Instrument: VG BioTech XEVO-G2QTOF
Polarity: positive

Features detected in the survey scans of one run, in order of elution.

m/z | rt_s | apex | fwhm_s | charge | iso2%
153.133 | 718 | 6.4e2 | 2 | - | -
969.651 | 718 | 4.5e2 | 1 | - | -
837.581 | 718 | 9.5e2 | 2 | 1 | -
881.617 | 718 | 7.5e2 | 3 | - | -
367.192 | 718 | 4.1e2 | 3 | - | -
231.100 | 719 | 4.4e2 | 2 | - | -
289.140 | 719 | 7.4e2 | 3 | - | -
882.581 | 719 | 4.4e2 | 1 | - | -
793.552 | 719 | 8.2e2 | 1 | - | -
339.353 | 719 | 5.6e2 | 1 | - | -
351.185 | 719 | 4.0e2 | 1 | - | -
838.576 | 719 | 6.0e2 | 2 | - | -
335.203 | 719 | 4.7e2 | 1 | - | -
749.533 | 719 | 5.4e2 | 3 | - | -
349.175 | 719 | 4.9e2 | 1 | - | -
130.159 | 719 | 6.6e2 | 4 | - | -
969.636 | 720 | 4.9e2 | 1 | - | -
794.558 | 720 | 4.1e2 | 2 | - | -
254.151 | 720 | 3.9e2 | 1 | - | -
793.538 | 720 | 9.5e2 | 2 | - | -
504.304 | 720 | 5.1e2 | 2 | - | -
254.158 | 720 | 3.6e2 | 1 | - | -
289.141 | 720 | 6.9e2 | 1 | - | -
104.106 | 720 | 3.9e2 | 1 | - | -
354.405 | 720 | 3.8e2 | 1 | - | -
882.619 | 720 | 3.6e2 | 2 | - | -
142.119 | 720 | 5.2e2 | 1 | - | -
706.492 | 720 | 4.7e2 | 1 | - | -
351.192 | 720 | 4.9e2 | 1 | - | -
794.531 | 721 | 5.4e2 | 1 | - | -
365.173 | 721 | 3.6e2 | 1 | - | -
335.201 | 721 | 5.2e2 | 2 | - | -
662.461 | 721 | 4.2e2 | 0 | - | -
882.601 | 721 | 7.4e2 | 3 | - | -
224.167 | 721 | 6.9e2 | 2 | - | -
254.154 | 721 | 4.9e2 | 3 | - | -
640.537 | 721 | 4.6e2 | 1 | - | -
926.614 | 721 | 4.0e2 | 3 | - | -
339.345 | 721 | 3.6e2 | 2 | - | -
662.469 | 722 | 6.0e2 | 2 | - | -
772.607 | 722 | 4.6e2 | 1 | - | -
349.175 | 722 | 4.7e2 | 1 | - | -
728.594 | 722 | 3.6e2 | 1 | 1 | -
289.141 | 722 | 9.5e2 | 1 | - | -
881.616 | 722 | 8.5e2 | 2 | - | -
838.584 | 722 | 6.0e2 | 1 | - | -
351.196 | 722 | 5.6e2 | 1 | 1 | -
750.523 | 722 | 7.4e2 | 3 | - | -
772.618 | 722 | 4.7e2 | 0 | - | -
365.168 | 722 | 5.6e2 | 4 | - | -
354.409 | 722 | 5.5e2 | 6 | - | -
706.495 | 722 | 4.8e2 | 4 | - | -
882.586 | 722 | 5.1e2 | 1 | - | -
504.303 | 722 | 4.5e2 | 2 | - | -
234.964 | 722 | 4.4e2 | 2 | - | -
573.408 | 723 | 4.7e2 | 1 | - | -
838.572 | 723 | 7.7e2 | 1 | 1 | -
573.415 | 723 | 6.8e2 | 5 | - | -
236.965 | 723 | 3.6e2 | 1 | - | -
171.148 | 723 | 6.7e2 | 4 | - | -
617.440 | 723 | 1.0e3 | 4 | - | -
926.625 | 723 | 5.0e2 | 1 | - | -
640.538 | 723 | 4.1e2 | 1 | - | -
728.585 | 723 | 3.8e2 | 2 | 1 | -
254.153 | 723 | 3.8e2 | 1 | - | -
661.468 | 723 | 9.5e2 | 4 | - | -
749.505 | 724 | 7.7e2 | 2 | - | -
242.283 | 724 | 3.8e2 | 4 | - | -
882.619 | 724 | 3.7e2 | 1 | - | -
234.966 | 724 | 4.2e2 | 2 | - | -
662.477 | 724 | 4.0e2 | 2 | - | -
529.387 | 724 | 5.7e2 | 3 | 1 | -
617.430 | 724 | 5.3e2 | 2 | - | -
662.460 | 724 | 4.0e2 | 2 | - | -
236.961 | 724 | 3.7e2 | 1 | - | -
338.341 | 724 | 6.6e2 | 1 | - | -
224.164 | 724 | 5.9e2 | 2 | - | -
142.120 | 724 | 3.5e2 | 1 | - | -
335.199 | 725 | 6.5e2 | 5 | - | -
224.169 | 725 | 4.1e2 | 1 | - | -
367.188 | 725 | 5.4e2 | 5 | - | -
573.424 | 725 | 4.7e2 | 1 | - | -
617.453 | 725 | 4.2e2 | 1 | - | -
130.159 | 725 | 7.2e2 | 1 | - | -
882.611 | 725 | 5.1e2 | 1 | - | -
640.544 | 725 | 4.2e2 | 1 | - | -
171.152 | 725 | 4.4e2 | 1 | - | -
485.364 | 725 | 5.6e2 | 2 | - | -
254.157 | 725 | 4.2e2 | 1 | - | -
881.626 | 725 | 3.5e2 | 1 | - | -
925.638 | 726 | 5.8e2 | 3 | - | -
365.172 | 726 | 3.8e2 | 2 | - | -
529.389 | 726 | 6.0e2 | 1 | - | -
254.153 | 726 | 4.7e2 | 1 | - | -
289.142 | 726 | 7.3e2 | 3 | - | -
351.192 | 726 | 5.0e2 | 3 | - | -
236.143 | 726 | 4.1e2 | 1 | - | -
617.440 | 726 | 7.2e2 | 2 | - | -
441.337 | 726 | 4.5e2 | 3 | - | -
365.168 | 726 | 4.8e2 | 2 | - | -
349.177 | 727 | 6.8e2 | 4 | - | -
705.494 | 727 | 5.4e2 | 2 | 1 | 33
104.108 | 727 | 4.0e2 | 2 | - | -
224.164 | 727 | 6.8e2 | 3 | - | -
793.547 | 727 | 4.8e2 | 1 | - | -
427.385 | 727 | 4.7e2 | 1 | - | -
236.963 | 727 | 4.4e2 | 1 | - | -
573.423 | 727 | 4.0e2 | 1 | - | -
338.344 | 727 | 4.9e2 | 2 | - | -
254.155 | 727 | 4.2e2 | 2 | - | -
925.619 | 727 | 4.2e2 | 1 | - | -
367.189 | 727 | 5.3e2 | 1 | - | -
349.180 | 728 | 5.7e2 | 1 | 1 | -
749.507 | 728 | 3.6e2 | 1 | 1 | -
365.173 | 728 | 3.5e2 | 2 | - | -
338.342 | 728 | 4.5e2 | 1 | - | -
837.560 | 728 | 4.2e2 | 1 | - | -
236.967 | 728 | 3.8e2 | 1 | - | -
153.139 | 728 | 7.4e2 | 9 | - | -
231.100 | 728 | 3.7e2 | 1 | - | -
793.534 | 728 | 3.5e2 | 1 | - | -
207.158 | 729 | 4.1e2 | 6 | - | -
171.146 | 729 | 5.5e2 | 1 | - | -
124.086 | 729 | 5.4e2 | 4 | - | -
171.152 | 729 | 4.1e2 | 2 | - | -
427.382 | 729 | 7.7e2 | 2 | - | -
182.190 | 729 | 3.6e2 | 1 | - | -
354.410 | 729 | 5.8e2 | 5 | - | -
367.186 | 729 | 5.1e2 | 3 | - | -
351.190 | 729 | 5.0e2 | 1 | - | -
236.142 | 729 | 3.8e2 | 3 | - | -
171.148 | 730 | 3.9e2 | 2 | - | -
793.540 | 730 | 3.5e2 | 1 | - | -
224.162 | 730 | 3.5e2 | 1 | - | -
234.962 | 730 | 4.9e2 | 3 | - | -
349.182 | 730 | 7.2e2 | 1 | - | -
466.330 | 730 | 5.2e2 | 1 | - | -
142.123 | 731 | 4.7e2 | 1 | - | -
338.342 | 731 | 5.6e2 | 3 | - | -
254.154 | 731 | 4.2e2 | 2 | - | -
427.374 | 731 | 6.0e2 | 1 | - | -
349.178 | 731 | 5.5e2 | 2 | - | -
289.141 | 731 | 7.0e2 | 1 | 1 | -
335.199 | 731 | 5.1e2 | 2 | - | -
236.145 | 731 | 4.0e2 | 2 | - | -
242.285 | 731 | 3.8e2 | 1 | - | -
466.339 | 732 | 3.8e2 | 2 | - | -
234.961 | 732 | 4.5e2 | 0 | - | -
182.191 | 732 | 4.5e2 | 1 | - | -
465.324 | 732 | 5.5e2 | 2 | - | -
234.963 | 732 | 4.1e2 | 1 | - | -
335.201 | 732 | 4.3e2 | 1 | - | -
202.178 | 732 | 3.9e2 | 1 | - | -
349.172 | 733 | 5.5e2 | 0 | - | -
365.170 | 733 | 4.0e2 | 1 | - | -
349.184 | 733 | 3.9e2 | 1 | - | -
289.143 | 733 | 6.8e2 | 2 | - | -
335.194 | 734 | 4.6e2 | 1 | - | -
153.137 | 734 | 5.9e2 | 3 | - | -
349.177 | 734 | 5.8e2 | 3 | - | -
234.960 | 734 | 3.6e2 | 1 | - | -
224.164 | 734 | 6.4e2 | 4 | - | -
367.182 | 734 | 5.0e2 | 1 | - | -
236.958 | 734 | 3.9e2 | 1 | - | -
142.123 | 735 | 3.6e2 | 3 | - | -
354.420 | 735 | 4.0e2 | 1 | - | -
367.192 | 736 | 3.8e2 | 1 | - | -
234.965 | 736 | 4.4e2 | 2 | - | -
242.286 | 737 | 3.5e2 | 2 | - | -
254.153 | 737 | 3.8e2 | 3 | - | -
236.143 | 737 | 4.1e2 | 4 | 1 | -
354.418 | 738 | 4.0e2 | 1 | - | -
124.085 | 738 | 5.1e2 | 2 | - | -
207.158 | 738 | 4.3e2 | 2 | - | -
236.963 | 739 | 5.7e2 | 7 | - | -
289.141 | 739 | 6.9e2 | 4 | - | -
182.190 | 739 | 3.6e2 | 3 | - | -
231.099 | 740 | 3.5e2 | 1 | - | -
224.163 | 740 | 6.1e2 | 2 | - | -
429.239 | 740 | 4.2e2 | 1 | - | -
254.155 | 741 | 4.6e2 | 1 | - | -
124.087 | 741 | 5.2e2 | 5 | - | -
236.144 | 741 | 4.6e2 | 1 | - | -
354.407 | 741 | 6.0e2 | 2 | - | -
351.192 | 742 | 5.2e2 | 7 | - | -
182.190 | 742 | 3.7e2 | 1 | 1 | -
367.185 | 742 | 4.2e2 | 5 | - | -
365.171 | 742 | 4.8e2 | 2 | - | -
242.284 | 742 | 3.7e2 | 2 | - | -
335.198 | 742 | 6.9e2 | 8 | - | -
142.122 | 743 | 4.8e2 | 6 | - | -
171.149 | 743 | 5.1e2 | 7 | - | -
354.409 | 744 | 5.8e2 | 4 | - | -
335.204 | 744 | 5.8e2 | 1 | - | -
236.138 | 744 | 4.0e2 | 1 | 1 | -
234.963 | 745 | 5.9e2 | 2 | - | -
236.964 | 745 | 5.4e2 | 1 | - | -
130.155 | 745 | 4.4e2 | 1 | - | -
234.961 | 745 | 5.7e2 | 2 | - | -
335.195 | 745 | 6.4e2 | 1 | - | -
367.193 | 745 | 3.6e2 | 1 | - | -
349.174 | 745 | 5.7e2 | 1 | - | -
153.138 | 746 | 7.3e2 | 5 | 1 | -
124.085 | 746 | 6.0e2 | 2 | - | -
365.165 | 746 | 3.9e2 | 1 | - | -
245.122 | 746 | 5.9e2 | 1 | - | -
171.149 | 746 | 5.7e2 | 12 | - | -
349.179 | 746 | 5.4e2 | 1 | - | -
231.097 | 746 | 3.5e2 | 1 | - | -
366.371 | 746 | 9.3e2 | 1 | - | -
236.145 | 746 | 3.6e2 | 1 | - | -
234.962 | 746 | 5.2e2 | 3 | - | -
367.185 | 747 | 4.5e2 | 4 | - | -
351.193 | 747 | 4.1e2 | 4 | - | -
335.200 | 747 | 5.3e2 | 2 | - | -
254.154 | 747 | 5.3e2 | 4 | - | -
289.141 | 748 | 7.8e2 | 7 | - | -
353.208 | 748 | 3.7e2 | 3 | - | -
558.092 | 749 | 9.8e2 | 2 | - | -
182.190 | 749 | 3.8e2 | 1 | - | -
335.195 | 750 | 6.0e2 | 2 | - | -
536.165 | 750 | 7.7e2 | 4 | - | -
349.176 | 750 | 5.4e2 | 3 | - | -
104.107 | 750 | 5.8e2 | 6 | - | -
354.403 | 750 | 4.3e2 | 1 | - | -
236.142 | 750 | 5.0e2 | 2 | - | -
537.161 | 751 | 5.0e2 | 3 | - | -
234.963 | 751 | 6.0e2 | 5 | - | -
335.201 | 751 | 4.4e2 | 0 | - | -
354.410 | 752 | 6.3e2 | 3 | - | -
236.963 | 752 | 4.9e2 | 8 | - | -
340.352 | 752 | 4.8e2 | 2 | - | -
353.215 | 752 | 3.5e2 | 1 | - | -
351.195 | 752 | 4.8e2 | 3 | - | -
558.098 | 752 | 5.4e2 | 1 | - | -
236.142 | 752 | 3.7e2 | 1 | - | -
365.174 | 752 | 6.4e2 | 0 | - | -
559.091 | 752 | 5.6e2 | 2 | 1 | -
254.152 | 752 | 3.8e2 | 1 | - | -
349.180 | 753 | 5.4e2 | 1 | - | -
142.122 | 753 | 4.7e2 | 3 | - | -
231.098 | 753 | 3.6e2 | 1 | - | -
242.285 | 753 | 3.7e2 | 4 | - | -
289.145 | 753 | 7.3e2 | 1 | - | -
367.187 | 753 | 4.4e2 | 3 | - | -
349.175 | 753 | 6.0e2 | 1 | - | -
536.169 | 753 | 4.1e2 | 2 | - | -
557.111 | 754 | 4.4e2 | 1 | - | -
559.103 | 754 | 4.1e2 | 1 | - | -
236.961 | 754 | 5.1e2 | 2 | - | -
349.178 | 754 | 5.0e2 | 3 | - | -
365.164 | 755 | 6.2e2 | 1 | - | -
289.139 | 755 | 7.9e2 | 5 | - | -
182.190 | 755 | 4.5e2 | 1 | - | -
335.201 | 755 | 5.1e2 | 1 | - | -
351.197 | 756 | 3.8e2 | 1 | - | -
236.141 | 756 | 5.0e2 | 2 | - | -
182.190 | 756 | 4.1e2 | 3 | - | -
130.159 | 756 | 1.0e3 | 4 | - | -
236.963 | 756 | 4.8e2 | 5 | - | -
558.088 | 756 | 4.0e2 | 2 | - | -
171.152 | 757 | 4.2e2 | 1 | - | -
351.191 | 757 | 3.6e2 | 1 | - | -
207.160 | 757 | 3.5e2 | 1 | - | -
236.145 | 757 | 5.0e2 | 1 | - | -
353.210 | 757 | 4.3e2 | 1 | - | -
236.142 | 757 | 5.4e2 | 4 | - | -
335.202 | 757 | 3.7e2 | 2 | - | -
254.155 | 758 | 6.1e2 | 1 | - | -
349.177 | 758 | 4.9e2 | 1 | - | -
111.091 | 758 | 3.6e2 | 3 | - | -
234.963 | 758 | 5.5e2 | 5 | - | -
124.088 | 758 | 4.6e2 | 1 | - | -
202.181 | 758 | 4.1e2 | 3 | - | -
182.188 | 758 | 3.9e2 | 2 | - | -
104.107 | 758 | 9.6e2 | 7 | - | -
351.195 | 758 | 4.0e2 | 1 | - | -
254.152 | 759 | 5.6e2 | 1 | 1 | -
367.191 | 759 | 4.7e2 | 2 | - | -
224.165 | 759 | 9.7e2 | 6 | - | -
112.087 | 759 | 6.5e2 | 4 | - | -
224.170 | 759 | 5.7e2 | 1 | - | -
124.088 | 760 | 5.6e2 | 1 | - | -
224.160 | 760 | 5.6e2 | 1 | - | -
351.193 | 760 | 4.7e2 | 3 | - | -
349.178 | 760 | 6.0e2 | 2 | - | -
335.195 | 760 | 5.1e2 | 1 | - | -
254.152 | 761 | 3.9e2 | 1 | - | -
124.085 | 761 | 4.3e2 | 1 | - | -
171.148 | 761 | 4.5e2 | 7 | - | -
234.964 | 762 | 7.2e2 | 1 | - | -
335.198 | 762 | 6.8e2 | 1 | - | -
224.169 | 762 | 4.2e2 | 1 | - | -
349.181 | 762 | 3.6e2 | 1 | - | -
365.165 | 762 | 4.0e2 | 1 | - | -
349.176 | 763 | 5.4e2 | 1 | - | -
128.107 | 763 | 5.2e2 | 2 | - | -
234.962 | 763 | 5.5e2 | 2 | - | -
289.139 | 763 | 7.4e2 | 3 | - | -
254.153 | 763 | 3.5e2 | 2 | - | -
367.184 | 764 | 4.1e2 | 1 | - | -
128.107 | 764 | 4.0e2 | 4 | - | -
224.168 | 765 | 5.3e2 | 1 | - | -
367.192 | 765 | 3.8e2 | 1 | - | -
289.145 | 765 | 5.2e2 | 1 | - | -
231.099 | 765 | 3.6e2 | 1 | - | -
234.965 | 765 | 5.5e2 | 1 | - | -
153.141 | 765 | 4.4e2 | 2 | - | -
236.964 | 765 | 5.6e2 | 2 | - | -
124.087 | 765 | 9.0e2 | 2 | - | -
289.140 | 765 | 6.1e2 | 1 | - | -
351.193 | 766 | 3.7e2 | 2 | - | -
124.084 | 766 | 4.4e2 | 1 | - | -
284.914 | 766 | 1.0e3 | 0 | - | -
251.137 | 766 | 5.5e2 | 1 | - | -
411.093 | 766 | 4.9e2 | 1 | - | -
365.158 | 766 | 7.6e2 | 1 | - | -
132.531 | 766 | 7.3e2 | 0 | - | -
226.012 | 766 | 6.3e2 | 0 | - | -
425.159 | 766 | 6.0e2 | 1 | - | -
975.548 | 766 | 5.8e2 | 1 | 1 | -
438.046 | 766 | 4.5e2 | 1 | 1 | -
633.125 | 766 | 4.2e2 | 1 | - | -
88.075 | 766 | 4.1e2 | 1 | - | -
125.972 | 766 | 4.0e2 | 1 | - | -
321.127 | 766 | 4.0e2 | 1 | - | -
335.073 | 767 | 5.7e2 | 0 | - | -
179.999 | 767 | 5.7e2 | 2 | - | -
392.042 | 767 | 5.0e2 | 1 | - | -
233.080 | 767 | 3.9e2 | 1 | - | -
95.044 | 767 | 3.8e2 | 1 | - | -
118.087 | 767 | 3.8e2 | 1 | - | -
427.179 | 767 | 3.8e2 | 1 | - | -
99.511 | 767 | 3.7e2 | 1 | - | -
453.200 | 767 | 3.6e2 | 1 | - | -
353.086 | 767 | 5.1e2 | 1 | - | -
337.085 | 767 | 4.4e2 | 1 | - | -
145.050 | 767 | 6.3e2 | 1 | - | -
354.923 | 767 | 5.8e2 | 1 | - | -
176.011 | 767 | 4.4e2 | 0 | - | -
355.100 | 767 | 3.5e2 | 1 | - | -
203.563 | 767 | 8.1e2 | 1 | - | -
127.038 | 767 | 7.0e2 | 1 | - | -
341.903 | 767 | 5.0e2 | 1 | - | -
201.022 | 767 | 4.4e2 | 1 | - | -
138.056 | 767 | 3.9e2 | 1 | - | -
343.923 | 767 | 8.1e2 | 0 | - | -
449.105 | 767 | 5.9e2 | 1 | - | -
447.047 | 767 | 5.5e2 | 1 | - | -
382.923 | 767 | 4.4e2 | 1 | - | -
648.207 | 767 | 3.9e2 | 1 | - | -
304.892 | 767 | 3.7e2 | 2 | - | -
313.904 | 767 | 9.5e2 | 2 | - | -
160.025 | 767 | 5.9e2 | 1 | - | -
200.022 | 767 | 5.2e2 | 1 | - | -
136.063 | 767 | 3.9e2 | 2 | - | -
218.979 | 767 | 3.8e2 | 1 | - | -
110.008 | 767 | 9.3e2 | 1 | - | -
174.960 | 767 | 5.5e2 | 1 | - | -
295.890 | 767 | 4.5e2 | 1 | - | -
73.532 | 767 | 4.4e2 | 1 | - | -
137.964 | 767 | 8.0e2 | 2 | - | -
497.266 | 767 | 4.3e2 | 1 | - | -
282.997 | 767 | 4.1e2 | 1 | - | -
144.989 | 768 | 6.9e2 | 1 | - | -
94.545 | 768 | 4.7e2 | 1 | - | -
138.976 | 768 | 3.7e2 | 1 | - | -
293.896 | 768 | 3.5e2 | 1 | - | -
293.883 | 768 | 9.7e2 | 1 | - | -
274.902 | 768 | 4.4e2 | 1 | - | -
89.008 | 768 | 3.7e2 | 2 | - | -
132.530 | 768 | 9.5e2 | 2 | - | -
143.981 | 768 | 7.5e2 | 3 | - | -
257.941 | 768 | 5.5e2 | 1 | - | -
272.004 | 768 | 4.2e2 | 1 | - | -
98.961 | 768 | 3.7e2 | 3 | - | -
148.060 | 768 | 1.0e3 | 2 | - | -
91.007 | 768 | 8.0e2 | 2 | - | -
99.970 | 768 | 5.2e2 | 2 | - | -
125.971 | 768 | 5.1e2 | 2 | - | -
226.011 | 768 | 4.6e2 | 2 | - | -
285.908 | 768 | 3.6e2 | 1 | - | -
251.143 | 768 | 3.5e2 | 1 | - | -
153.958 | 768 | 7.2e2 | 2 | - | -
117.958 | 768 | 7.0e2 | 2 | - | -
289.983 | 768 | 6.3e2 | 2 | - | -
125.986 | 768 | 6.1e2 | 2 | - | -
180.008 | 768 | 6.0e2 | 1 | - | -
113.517 | 768 | 4.7e2 | 2 | - | -
138.979 | 768 | 4.5e2 | 2 | - | -
258.914 | 768 | 4.1e2 | 2 | - | -
89.006 | 768 | 3.5e2 | 1 | - | -
174.957 | 768 | 9.3e2 | 3 | - | -
109.521 | 768 | 8.3e2 | 3 | - | -
295.884 | 768 | 5.1e2 | 1 | - | -
144.986 | 768 | 5.1e2 | 1 | - | -
354.928 | 768 | 3.8e2 | 1 | - | -
141.957 | 768 | 7.6e2 | 2 | - | -
92.502 | 768 | 6.4e2 | 2 | - | -
92.005 | 768 | 5.5e2 | 2 | - | -
